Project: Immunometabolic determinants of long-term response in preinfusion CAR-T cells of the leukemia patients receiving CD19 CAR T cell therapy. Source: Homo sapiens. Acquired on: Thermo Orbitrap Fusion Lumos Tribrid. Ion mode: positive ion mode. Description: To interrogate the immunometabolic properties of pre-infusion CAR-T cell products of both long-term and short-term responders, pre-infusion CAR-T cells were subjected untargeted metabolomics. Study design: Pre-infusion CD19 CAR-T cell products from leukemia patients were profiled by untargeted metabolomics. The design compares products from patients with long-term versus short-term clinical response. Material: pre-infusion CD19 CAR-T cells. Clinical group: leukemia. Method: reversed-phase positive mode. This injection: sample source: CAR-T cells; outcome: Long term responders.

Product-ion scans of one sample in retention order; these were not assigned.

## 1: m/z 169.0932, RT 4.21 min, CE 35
large: [123.091, 121.084]
medium: [122.087, 106.064, 104.058]
small: [169.095, 105.061, 94.073, 79.054]

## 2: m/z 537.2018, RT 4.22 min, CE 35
large: [371.119, 223.047]
medium: [205.037, 179.058]
small: [389.131, 353.109, 300.064, 299.062, 282.052, 241.058]

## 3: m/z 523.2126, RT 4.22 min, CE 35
large: [523.213, 375.141]
medium: [357.131, 339.119, 321.109, 313.140, 227.069, 209.058, 121.084]
small: [312.109]

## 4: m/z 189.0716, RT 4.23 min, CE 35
large: [189.072, 165.981, 148.019, 116.071, 105.070, 87.044, 76.046, 72.044]

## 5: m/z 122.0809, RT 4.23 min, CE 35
large: [105.061]
medium: [96.052, 95.076, 93.061]
small: [107.073, 104.058, 97.056, 79.054, 79.045, 78.042]

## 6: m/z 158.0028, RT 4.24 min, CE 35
large: [125.002, 106.992, 97.007, 78.997]
small: [158.003, 112.076, 95.085, 87.044, 63.002, 60.986]

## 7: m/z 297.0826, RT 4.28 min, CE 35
large: [283.031, 281.051, 266.999]
medium: [265.020, 225.043, 91.057, 73.047]
small: [279.230]

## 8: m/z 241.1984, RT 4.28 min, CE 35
large: [93.037, 75.026]
medium: [241.199]
small: [213.168, 197.164, 129.073, 119.052, 115.057, 95.085, 81.070]

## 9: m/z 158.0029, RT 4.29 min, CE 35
large: [125.002, 106.992, 97.007, 78.997]
small: [112.076, 98.060, 84.044, 70.065, 63.002, 60.986]

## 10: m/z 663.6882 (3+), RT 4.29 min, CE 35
large: [663.689]
medium: [888.462, 887.963, 592.646, 592.311, 187.144]
small: [1105.548, 888.967, 789.412, 592.982]

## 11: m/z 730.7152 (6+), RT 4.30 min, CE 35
large: [730.717]
medium: [830.906]
small: [855.850, 855.650, 831.409, 727.881, 680.371, 680.119, 673.371, 175.090]

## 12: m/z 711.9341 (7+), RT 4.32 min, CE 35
large: [831.409, 830.909, 813.584, 813.250, 813.082, 711.935, 709.935, 709.649, 664.547]
medium: [178.285]

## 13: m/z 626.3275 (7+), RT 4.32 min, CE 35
large: [713.541, 713.378, 713.210, 713.045, 712.875]
medium: [710.207, 624.044, 623.902, 623.756, 623.612]

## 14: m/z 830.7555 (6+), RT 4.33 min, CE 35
large: [830.756]
small: [936.738, 936.475, 828.756, 828.090, 813.247, 802.160, 656.366, 240.134, 226.119]

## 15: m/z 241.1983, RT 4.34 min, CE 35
large: [93.037, 75.026]
medium: [241.199]
small: [213.167, 146.127, 119.052, 115.057, 109.101, 95.085, 67.054]

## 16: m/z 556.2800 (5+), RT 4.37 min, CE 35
large: [671.381, 670.881, 663.275, 662.774, 621.848, 621.346, 556.279]
medium: [671.881, 658.837, 199.180]

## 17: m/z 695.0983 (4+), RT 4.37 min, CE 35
large: [695.099]
medium: [199.180]
small: [958.496, 887.425, 851.742, 658.837, 658.587, 557.798, 368.120, 253.093]

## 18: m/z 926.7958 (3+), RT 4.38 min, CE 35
large: [926.797]
small: [1276.601, 1267.596, 1212.059, 1161.524, 921.120, 368.120, 199.180, 178.291, 178.279]

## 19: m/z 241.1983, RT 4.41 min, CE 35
large: [93.037, 75.026]
medium: [241.199]
small: [213.168, 191.115, 169.209, 115.057, 79.917, 67.054, 60.897]

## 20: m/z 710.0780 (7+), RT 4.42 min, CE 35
large: [710.080]
medium: [831.409, 830.908, 810.919, 810.753, 810.585, 810.418, 707.369]
small: [707.655, 655.951]

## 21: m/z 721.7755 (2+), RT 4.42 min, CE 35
large: [1261.475, 1132.430, 293.114, 187.072, 182.082, 165.055, 159.113, 136.076]
medium: [1262.480, 316.115]

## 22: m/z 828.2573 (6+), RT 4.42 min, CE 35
large: [828.258]
small: [936.478, 831.405, 830.904, 825.429, 774.149, 773.899, 244.130, 240.135, 226.119]

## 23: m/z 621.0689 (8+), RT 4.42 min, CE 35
large: [695.217, 695.075, 694.933, 694.791, 619.320, 619.072, 618.947]
medium: [695.359, 694.648, 619.196]

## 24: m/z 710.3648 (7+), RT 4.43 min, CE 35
large: [710.358]
medium: [831.409, 830.908, 810.919, 810.753, 810.585, 810.419, 707.655, 707.513, 707.370]

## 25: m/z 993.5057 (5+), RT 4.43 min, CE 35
large: [993.513]
small: [1148.843, 1148.594, 990.515, 990.306, 990.111, 244.130, 240.135, 226.119, 213.088]

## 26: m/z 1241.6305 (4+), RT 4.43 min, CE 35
large: [1241.637]
small: [1660.805, 1531.454, 1531.120, 1530.785, 1237.635, 1237.134, 244.130, 226.119, 213.087]

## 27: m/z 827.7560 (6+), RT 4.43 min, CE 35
large: [827.764]
medium: [831.410, 830.909, 226.119]
small: [993.510, 825.426, 825.261, 773.901, 240.135, 213.087]

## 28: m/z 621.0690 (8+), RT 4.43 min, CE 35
large: [694.931, 694.788, 619.070]
medium: [695.361, 695.217, 695.074, 694.645, 676.497, 619.319, 619.195]

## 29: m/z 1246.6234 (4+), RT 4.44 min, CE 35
large: [1246.628]
medium: [1539.117, 1538.780, 1538.448, 1538.110, 1243.127, 1242.876, 1242.624, 226.119]
small: [1682.785]

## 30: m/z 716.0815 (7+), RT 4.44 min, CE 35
large: [716.081]
medium: [831.408, 830.906, 817.588, 817.422, 713.225]
small: [817.755, 713.511, 713.367, 669.753]

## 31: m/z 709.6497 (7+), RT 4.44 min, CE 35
large: [811.085, 810.918, 810.751, 810.583, 707.793, 707.506, 661.748, 655.949, 178.283]
medium: [707.650]

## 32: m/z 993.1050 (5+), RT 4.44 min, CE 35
large: [993.114]
small: [1148.598, 990.112, 989.910, 972.506, 244.130, 240.135, 226.119, 213.087, 178.286]

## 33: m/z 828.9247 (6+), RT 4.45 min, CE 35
large: [828.925, 178.283]
medium: [831.406, 826.934, 825.423, 810.752, 774.148, 240.134, 226.119, 213.087]

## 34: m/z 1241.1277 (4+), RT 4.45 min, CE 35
large: [1241.136]
small: [1660.807, 1531.456, 1531.122, 1530.787, 1530.452, 1101.575, 244.130, 226.119, 213.087]

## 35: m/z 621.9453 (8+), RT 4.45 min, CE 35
large: [695.215, 695.072, 694.929, 619.193, 619.068]
medium: [695.501, 695.358, 694.785, 619.444, 619.318]

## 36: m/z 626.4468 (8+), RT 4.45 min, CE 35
large: [701.077, 700.933, 700.790, 700.647, 624.447, 624.197]
medium: [701.219, 626.448, 624.322, 624.071]

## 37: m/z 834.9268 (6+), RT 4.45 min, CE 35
large: [834.929]
small: [836.688, 832.092, 831.922, 831.409, 830.909, 784.155, 240.135, 226.119, 178.283]

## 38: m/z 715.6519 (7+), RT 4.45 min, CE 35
large: [715.655]
medium: [831.408, 830.907, 817.589, 817.422, 713.510, 713.368, 713.223]
small: [817.255, 669.753]

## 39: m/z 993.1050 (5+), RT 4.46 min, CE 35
large: [994.713, 226.119]
medium: [1149.349, 990.913, 990.708, 990.512, 973.103, 244.130, 213.088, 178.286]

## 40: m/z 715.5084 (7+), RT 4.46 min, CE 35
large: [817.421, 715.511]
medium: [831.408, 830.906, 817.588, 817.253, 713.509, 713.367, 713.224, 669.553]

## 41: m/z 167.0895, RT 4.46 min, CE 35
large: [121.084]
medium: [104.057, 84.960]
small: [167.090, 132.052, 102.970, 94.073, 79.054]

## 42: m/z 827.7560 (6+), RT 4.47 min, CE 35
large: [829.259, 226.119, 178.282]
medium: [1031.859, 831.406, 825.586, 825.423, 816.584, 240.134, 213.087]

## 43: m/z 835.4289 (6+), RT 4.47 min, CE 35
large: [835.429]
medium: [178.285]
small: [832.587, 832.425, 832.254, 831.917, 784.156, 244.129, 240.134, 226.119]

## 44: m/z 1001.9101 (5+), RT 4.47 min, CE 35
large: [1001.915]
small: [1158.849, 998.710, 998.507, 998.308, 998.109, 244.130, 240.135, 226.119, 213.087]

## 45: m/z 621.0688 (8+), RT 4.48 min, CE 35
large: [695.216, 695.072]
medium: [695.359, 694.930, 661.748, 656.149, 655.948, 619.443, 619.319, 619.193]

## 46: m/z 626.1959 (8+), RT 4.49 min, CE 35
large: [701.078, 700.792, 624.198]
medium: [701.222, 700.935, 700.649, 700.505, 624.448, 624.323, 624.072]

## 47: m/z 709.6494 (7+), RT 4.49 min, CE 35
large: [709.651]
medium: [830.906, 810.919, 810.751, 810.584, 810.417, 707.508, 707.222, 661.548, 661.348]

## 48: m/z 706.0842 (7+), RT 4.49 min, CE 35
large: [706.094]
small: [888.467, 887.966, 886.364, 788.829, 788.629, 788.428, 788.228, 774.221, 569.259]

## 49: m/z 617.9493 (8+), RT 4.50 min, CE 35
large: [617.951]
medium: [707.049, 706.882, 690.221, 690.078, 689.935, 689.792, 675.871, 657.190, 569.258]

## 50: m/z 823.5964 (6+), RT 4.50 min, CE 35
large: [823.601]
small: [985.537, 985.285, 985.034, 888.970, 888.469, 887.968, 886.367, 244.130, 226.119]

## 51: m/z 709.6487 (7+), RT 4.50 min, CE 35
large: [831.409, 830.906, 810.918, 810.751, 810.584, 810.417, 709.649, 707.507, 661.548, 661.347]

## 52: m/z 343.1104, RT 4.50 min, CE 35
large: [209.043, 191.033]
medium: [343.111, 227.054, 173.022, 164.050, 146.039]
small: [325.100, 144.024]

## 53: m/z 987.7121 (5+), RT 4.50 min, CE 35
large: [987.723]
medium: [1146.356, 1146.105, 1145.855, 1145.604, 244.130, 226.119]
small: [1145.354, 1105.556, 213.087]

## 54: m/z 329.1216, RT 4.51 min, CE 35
large: [284.129, 266.118, 239.136]
medium: [329.122, 248.107, 221.125, 195.054, 98.984]
small: [213.065, 168.071]

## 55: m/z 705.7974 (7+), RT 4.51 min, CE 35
large: [705.802]
medium: [888.468, 887.967, 886.365, 788.630, 788.429, 788.229, 774.422, 774.021, 569.259]

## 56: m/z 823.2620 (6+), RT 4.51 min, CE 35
large: [823.268]
medium: [985.037, 888.469, 887.968, 886.367, 226.119, 178.284]
small: [967.527, 916.684, 244.130]

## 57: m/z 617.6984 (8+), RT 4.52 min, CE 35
large: [707.050, 690.222, 690.079, 689.936, 689.793, 676.039, 657.192, 617.701, 569.259]
medium: [788.429]

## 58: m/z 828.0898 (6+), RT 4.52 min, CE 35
large: [828.091]
small: [831.407, 830.906, 826.432, 825.419, 774.149, 240.134, 226.119, 178.290, 178.280]

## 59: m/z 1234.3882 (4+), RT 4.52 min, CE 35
large: [1527.800, 1527.465, 1235.896, 1234.390]
medium: [1774.924, 1528.134, 1527.130, 1230.893, 244.130, 226.119]

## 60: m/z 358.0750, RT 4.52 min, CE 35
large: [313.082, 295.071, 248.063, 179.014, 161.004]
medium: [358.075, 282.068, 230.052, 224.008, 217.017]

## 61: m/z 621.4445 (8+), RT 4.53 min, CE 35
large: [695.359, 695.072, 694.929, 694.786]
medium: [695.216, 694.643, 621.444, 619.318, 619.194, 619.068]

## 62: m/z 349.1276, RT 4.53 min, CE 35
large: [197.049]
medium: [329.122, 284.128, 266.118, 215.060, 170.067]
small: [311.111, 293.101, 239.135, 195.054]

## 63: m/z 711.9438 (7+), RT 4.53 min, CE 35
large: [711.946]
small: [888.466, 887.966, 886.363, 796.833, 796.633, 796.432, 782.225, 709.939, 569.258]

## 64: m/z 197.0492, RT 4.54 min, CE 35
large: [197.049]
small: [179.093, 155.093, 113.082, 109.101, 99.044, 95.085, 81.070, 71.049, 55.054]

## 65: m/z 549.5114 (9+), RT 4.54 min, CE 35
large: [604.195, 604.070, 603.944, 603.820, 603.695]
medium: [676.039, 645.351, 603.569, 569.258, 397.031]

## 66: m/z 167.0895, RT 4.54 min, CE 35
large: [121.084]
medium: [104.057, 84.960]
small: [167.090, 132.052, 102.970, 94.073, 79.054, 56.965]

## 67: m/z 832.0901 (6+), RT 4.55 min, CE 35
large: [832.092]
small: [977.300, 829.592, 829.422, 829.258, 828.923, 814.584, 779.899, 226.119, 178.285]

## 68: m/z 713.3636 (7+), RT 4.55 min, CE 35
large: [814.918, 814.750, 814.583, 814.417, 713.365]
medium: [831.408, 830.906, 815.085, 780.149, 710.936]

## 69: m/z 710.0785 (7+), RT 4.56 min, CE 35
large: [710.080]
medium: [831.409, 830.908, 810.918, 810.751, 810.584, 810.418, 707.365, 661.548]
small: [661.349]

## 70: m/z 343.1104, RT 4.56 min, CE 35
large: [209.043, 191.032]
medium: [343.110, 227.054, 173.022, 164.050, 146.039]

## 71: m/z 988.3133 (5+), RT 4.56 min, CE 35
large: [988.318]
small: [1146.604, 1146.354, 1146.103, 1145.854, 1145.601, 984.713, 244.130, 226.119, 213.087]

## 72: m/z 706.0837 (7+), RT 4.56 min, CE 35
large: [706.085]
small: [888.466, 887.964, 886.364, 788.828, 788.628, 788.427, 788.226, 774.220, 569.258]

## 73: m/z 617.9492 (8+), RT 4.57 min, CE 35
large: [689.936, 617.951]
medium: [707.049, 690.222, 690.079, 689.792, 657.191, 657.024, 615.949, 569.258]

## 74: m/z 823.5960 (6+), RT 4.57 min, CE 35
large: [823.597]
small: [985.530, 985.283, 967.525, 917.082, 888.968, 888.467, 887.964, 886.362, 226.119]

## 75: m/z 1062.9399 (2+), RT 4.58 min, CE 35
large: [1062.941]
medium: [235.119]
small: [1427.544, 1408.512, 1031.521, 472.241, 454.230, 240.134, 209.140, 178.288]

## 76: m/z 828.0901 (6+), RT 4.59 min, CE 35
large: [828.091]
small: [831.411, 830.906, 826.435, 825.588, 825.419, 825.257, 825.093, 240.134, 226.119]

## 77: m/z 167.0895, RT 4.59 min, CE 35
large: [121.084]
medium: [104.058, 84.960]
small: [167.090, 132.053, 102.970, 94.073, 79.054, 56.965]

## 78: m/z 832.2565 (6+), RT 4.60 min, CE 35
large: [832.260]
small: [936.479, 829.761, 829.426, 780.150, 779.900, 240.135, 226.119, 213.087, 178.286]

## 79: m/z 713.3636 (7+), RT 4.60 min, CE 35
large: [713.367]
medium: [830.908, 815.087, 814.920, 814.753, 814.585, 814.418, 711.081, 710.937, 710.794]

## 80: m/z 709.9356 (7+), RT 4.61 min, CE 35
large: [709.937]
medium: [810.750, 810.584, 707.221]
small: [830.907, 811.085, 810.918, 810.417, 707.507, 707.364]

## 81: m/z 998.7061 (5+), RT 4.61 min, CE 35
large: [998.713]
small: [1154.597, 995.508, 995.309, 977.503, 244.130, 240.135, 226.119, 213.088, 178.283]

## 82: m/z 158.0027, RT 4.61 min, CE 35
large: [125.003, 106.992, 97.008, 78.997]
small: [158.003, 112.076, 95.086, 70.065, 63.002, 60.986]

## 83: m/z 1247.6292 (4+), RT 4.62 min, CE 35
large: [1247.633]
small: [1539.452, 1539.120, 1538.784, 1243.633, 1243.379, 1243.126, 344.128, 226.119, 213.087]

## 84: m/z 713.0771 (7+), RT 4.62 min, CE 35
large: [814.918, 814.750, 814.583, 814.416, 711.079, 710.935, 710.792]
medium: [831.407, 815.085, 666.147]

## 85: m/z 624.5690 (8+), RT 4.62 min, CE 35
large: [698.788, 698.645, 698.502, 698.359, 698.216, 698.071, 622.194]
medium: [698.931, 622.320, 622.068]

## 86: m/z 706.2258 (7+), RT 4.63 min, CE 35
large: [706.227]
medium: [788.426]
small: [888.467, 887.962, 886.363, 774.419, 774.220, 773.820, 569.257, 226.119]

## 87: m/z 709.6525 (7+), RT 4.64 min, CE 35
large: [709.653]
medium: [830.907, 810.918, 810.583, 810.415, 707.506, 707.364, 707.219, 661.146, 655.949]

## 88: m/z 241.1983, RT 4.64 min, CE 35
large: [93.037, 75.026]
medium: [241.199]
small: [223.918, 213.167, 189.929, 116.053, 115.057, 81.070, 61.003]

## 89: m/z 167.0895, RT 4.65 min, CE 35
large: [121.084, 84.960]
medium: [104.058]
small: [167.090, 102.970, 94.073, 79.054, 56.965]

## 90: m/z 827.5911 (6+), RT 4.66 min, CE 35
large: [827.596]
medium: [178.291, 178.281]
small: [991.278, 973.521, 887.958, 886.362, 830.903, 240.135, 226.119]

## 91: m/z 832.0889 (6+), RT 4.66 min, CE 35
large: [832.090]
small: [935.974, 828.759, 824.752, 803.911, 780.148, 779.653, 240.134, 226.119, 178.286]

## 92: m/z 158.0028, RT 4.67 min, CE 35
large: [125.003, 106.992, 97.007, 78.997]
small: [158.003, 140.070, 112.076, 95.049, 70.065, 60.986]

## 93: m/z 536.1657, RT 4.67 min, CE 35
large: [299.062, 281.051]
medium: [503.108, 415.037, 359.029, 344.977, 167.055, 149.045, 73.047]
small: [91.057]

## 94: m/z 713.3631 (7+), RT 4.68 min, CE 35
large: [814.748, 713.364]
medium: [815.083, 814.917, 814.582, 814.415, 711.078, 710.934, 710.792, 710.647]

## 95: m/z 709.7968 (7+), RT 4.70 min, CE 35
large: [709.797]
medium: [886.362]
small: [888.464, 887.963, 810.583, 793.427, 793.226, 793.025, 779.019, 707.364]

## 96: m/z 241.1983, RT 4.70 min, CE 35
large: [241.199, 93.037, 75.026]
small: [221.925, 219.199, 213.167, 119.053, 115.057, 93.070, 85.943]

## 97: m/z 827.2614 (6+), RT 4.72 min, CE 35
large: [827.263]
medium: [991.529, 991.277, 991.027, 973.770, 973.517, 888.467, 887.958, 886.362, 226.118]

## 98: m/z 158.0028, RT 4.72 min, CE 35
large: [125.003, 106.992, 97.007, 78.997]
small: [158.003, 140.071, 112.076, 95.086, 70.065, 60.986]

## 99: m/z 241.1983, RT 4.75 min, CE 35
large: [241.199, 93.037, 75.026]
small: [213.167, 176.869, 147.108, 116.052, 115.057, 95.085, 62.085]

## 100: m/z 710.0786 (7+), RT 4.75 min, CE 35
large: [710.079]
medium: [831.407, 810.918, 810.750, 810.582, 661.347, 178.281]
small: [810.414, 707.364, 655.948]

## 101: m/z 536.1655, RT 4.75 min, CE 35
large: [299.062]
medium: [503.108, 415.037, 359.029, 344.977, 281.052, 167.055, 149.045]
small: [91.057, 73.047]

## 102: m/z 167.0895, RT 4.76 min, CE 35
large: [121.084, 84.960]
medium: [104.057]
small: [167.090, 132.052, 125.986, 102.970, 94.073, 79.054, 56.965]

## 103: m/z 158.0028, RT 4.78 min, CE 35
large: [125.003, 106.992, 97.007, 78.997]
small: [158.003, 112.076, 95.085, 72.044, 70.065, 60.986]

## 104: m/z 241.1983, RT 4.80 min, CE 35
large: [93.037, 75.026]
medium: [241.199]
small: [213.168, 199.997, 156.182, 119.940, 115.057, 112.076, 69.070]

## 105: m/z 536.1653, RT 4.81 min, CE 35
large: [299.062]
medium: [503.108, 415.037, 359.028, 344.977, 281.051, 167.055, 149.045]
small: [519.139, 239.095]

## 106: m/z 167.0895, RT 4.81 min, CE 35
large: [121.084, 84.960]
medium: [104.058]
small: [167.090, 132.052, 102.970, 94.073, 79.054, 56.965]

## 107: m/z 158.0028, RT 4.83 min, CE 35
large: [125.002, 106.992, 97.007, 78.997]
small: [158.002, 112.076, 84.044, 70.065, 63.002, 60.986]

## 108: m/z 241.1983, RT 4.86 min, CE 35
large: [93.037, 75.026]
medium: [241.199]
small: [227.028, 213.167, 196.862, 115.057, 109.927, 59.031]

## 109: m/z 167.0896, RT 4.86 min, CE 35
large: [121.084, 84.960]
medium: [104.058, 102.970]
small: [167.090, 132.053, 107.086, 94.073, 79.054, 56.965]

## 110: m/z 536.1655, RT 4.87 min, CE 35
large: [299.062]
medium: [503.108, 415.038, 344.977, 281.052, 167.055, 149.045]
small: [519.140, 283.031, 73.047]

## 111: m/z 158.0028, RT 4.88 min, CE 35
large: [125.003, 106.992, 97.008, 78.997]
medium: [60.986]
small: [113.071, 112.076, 95.085, 70.065, 63.002]

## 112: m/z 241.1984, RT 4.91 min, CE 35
large: [241.199, 93.037, 75.026]
small: [213.167, 133.965, 127.039, 116.053, 115.057, 93.883]

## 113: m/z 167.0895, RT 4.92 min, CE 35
large: [121.084, 84.960]
medium: [104.058, 102.970]
small: [125.986, 107.086, 94.073, 93.070, 79.054, 56.965]

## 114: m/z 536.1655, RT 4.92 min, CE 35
large: [299.062]
medium: [503.108, 415.037, 359.029, 344.977, 281.051, 167.055, 149.045, 73.047]
small: [221.085]

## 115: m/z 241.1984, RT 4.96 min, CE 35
large: [93.037, 75.026]
medium: [241.199]
small: [213.167, 199.998, 119.053, 115.057, 65.053, 59.031, 55.054]

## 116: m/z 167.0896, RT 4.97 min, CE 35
large: [121.084, 84.960]
medium: [104.058, 102.970]
small: [167.090, 132.052, 125.986, 94.073, 79.054, 56.965]

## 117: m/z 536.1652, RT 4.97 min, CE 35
large: [299.062]
medium: [519.140, 503.109, 415.037, 344.977, 281.051, 167.055, 149.045, 73.047]
small: [283.031]

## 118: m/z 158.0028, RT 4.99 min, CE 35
large: [125.003, 106.992, 97.007]
medium: [78.997]
small: [148.019, 120.024, 112.076, 95.086, 70.065, 60.986]
